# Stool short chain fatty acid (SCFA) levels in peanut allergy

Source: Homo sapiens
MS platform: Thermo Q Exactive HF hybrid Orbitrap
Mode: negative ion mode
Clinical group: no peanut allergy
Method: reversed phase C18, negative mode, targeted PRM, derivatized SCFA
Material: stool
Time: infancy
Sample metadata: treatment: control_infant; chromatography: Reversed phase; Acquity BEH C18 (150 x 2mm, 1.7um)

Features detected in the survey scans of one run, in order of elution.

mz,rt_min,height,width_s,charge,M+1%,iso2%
189.858,7.14,6.8e3,49,-,-,-
389.892,7.14,5.6e3,14,-,-,-
201.895,7.14,5.5e3,4,-,-,-
211.908,7.14,5.3e3,4,-,-,-
284.955,7.15,6.3e3,7,-,-,-
185.043,7.15,6.0e3,4,-,-,-
215.010,7.15,2.3e4,3,-,-,-
261.893,7.15,9.1e3,36,-,-,-
405.877,7.16,1.1e4,23,-,-,-
209.057,7.16,9.5e3,2,-,-,-
168.906,7.16,8.8e3,9,-,-,-
325.863,7.16,7.2e3,53,-,-,-
165.931,7.16,6.8e3,5,-,-,-
269.907,7.17,9.8e3,66,-,-,-
154.898,7.17,8.5e3,45,-,-,-
343.894,7.17,8.2e3,65,-,-,-
283.947,7.17,7.0e3,13,-,-,-
363.889,7.17,6.6e3,9,-,-,-
212.984,7.17,6.1e3,5,-,-,-
196.989,7.17,5.3e3,2,-,-,-
339.911,7.17,7.0e3,2,-,-,-
300.920,7.17,6.5e3,10,-,-,-
255.922,7.17,6.4e3,17,-,-,-
348.860,7.18,6.7e3,16,-,-,-
193.926,7.18,6.4e3,15,-,-,-
354.897,7.18,5.7e3,6,-,-,-
168.920,7.18,5.7e3,5,-,-,-
414.891,7.18,5.6e3,41,-,-,-
276.922,7.18,7.7e3,16,-,-,-
257.819,7.18,7.3e3,62,-,-,-
207.877,7.18,7.2e3,8,-,-,-
210.930,7.18,5.9e3,10,-,-,-
434.874,7.18,5.3e3,9,-,-,-
284.932,7.18,5.1e3,5,-,-,-
174.914,7.19,2.2e4,4,-,-,-
165.931,7.19,7.4e3,4,-,-,-
271.921,7.19,2.2e4,67,-,-,-
172.867,7.19,1.8e4,64,-,-,-
339.912,7.19,6.8e3,2,-,-,-
411.856,7.19,5.9e3,5,-,-,-
290.972,7.19,5.4e3,12,-,-,-
180.041,7.19,2.0e4,3,-,-,-
463.897,7.19,5.3e3,6,-,-,-
315.864,7.20,5.8e3,19,-,-,-
245.947,7.20,5.8e3,6,-,-,-
182.945,7.21,7.3e3,54,-,-,-
342.825,7.21,6.9e3,18,-,-,-
188.887,7.21,5.7e3,4,-,-,-
438.875,7.21,5.4e3,14,-,-,-
324.859,7.22,9.7e3,32,-,-,-
475.861,7.22,6.9e3,23,-,-,-
168.906,7.23,8.2e3,2,-,-,-
226.901,7.23,5.8e3,8,-,-,-
174.933,7.23,5.2e3,3,-,-,-
339.911,7.23,7.0e3,2,-,-,-
300.975,7.23,5.2e3,8,-,-,-
235.991,7.23,1.6e4,5,-,-,-
190.975,7.23,5.6e3,3,-,-,-
376.904,7.23,5.6e3,3,-,-,-
174.997,7.24,2.2e4,5,-,-,-
181.016,7.24,1.1e4,5,-,-,-
411.882,7.24,5.6e3,17,-,-,-
223.902,7.24,9.8e3,21,-,-,-
416.848,7.24,7.8e3,47,-,-,-
200.919,7.24,6.0e3,30,-,-,-
287.913,7.24,5.8e3,13,-,-,-
362.942,7.24,5.6e3,4,-,-,-
199.097,7.24,5.4e3,24,-,-,-
239.015,7.25,5.6e3,6,-,-,-
385.834,7.25,5.5e3,26,-,-,-
493.135,7.25,9.8e3,2,-,-,-
219.862,7.25,6.3e3,12,-,-,-
301.031,7.25,6.1e3,3,-,-,-
215.010,7.26,2.4e4,4,-,-,-
337.890,7.26,1.6e4,66,-,-,-
159.886,7.26,1.3e4,66,-,-,-
387.876,7.26,5.8e3,2,-,-,-
392.781,7.26,6.4e3,26,-,-,-
267.848,7.27,9.0e3,58,-,-,-
293.126,7.27,7.9e3,3,-,-,-
421.843,7.27,6.4e3,8,-,-,-
300.975,7.27,5.6e3,2,-,-,-
423.844,7.27,5.4e3,2,-,-,-
284.932,7.27,5.3e3,3,-,-,-
168.948,7.27,5.2e3,5,-,-,-
168.002,7.27,2.5e4,62,-,-,-
174.914,7.27,2.5e4,4,-,-,-
235.862,7.27,1.7e4,4,-,-,-
172.982,7.27,9.3e3,15,-,-,-
271.902,7.27,8.3e3,28,-,-,-
230.766,7.27,8.2e3,62,-,-,-
267.887,7.27,6.9e3,52,-,-,-
354.958,7.27,6.0e3,21,-,-,-
165.931,7.27,5.8e3,6,-,-,-
210.929,7.27,5.3e3,8,-,-,-
289.891,7.27,5.2e3,3,-,-,-
196.025,7.27,5.2e3,5,-,-,-
229.937,7.27,1.0e4,32,-,-,-
339.911,7.27,8.3e3,6,-,-,-
363.870,7.27,8.0e3,31,-,-,-
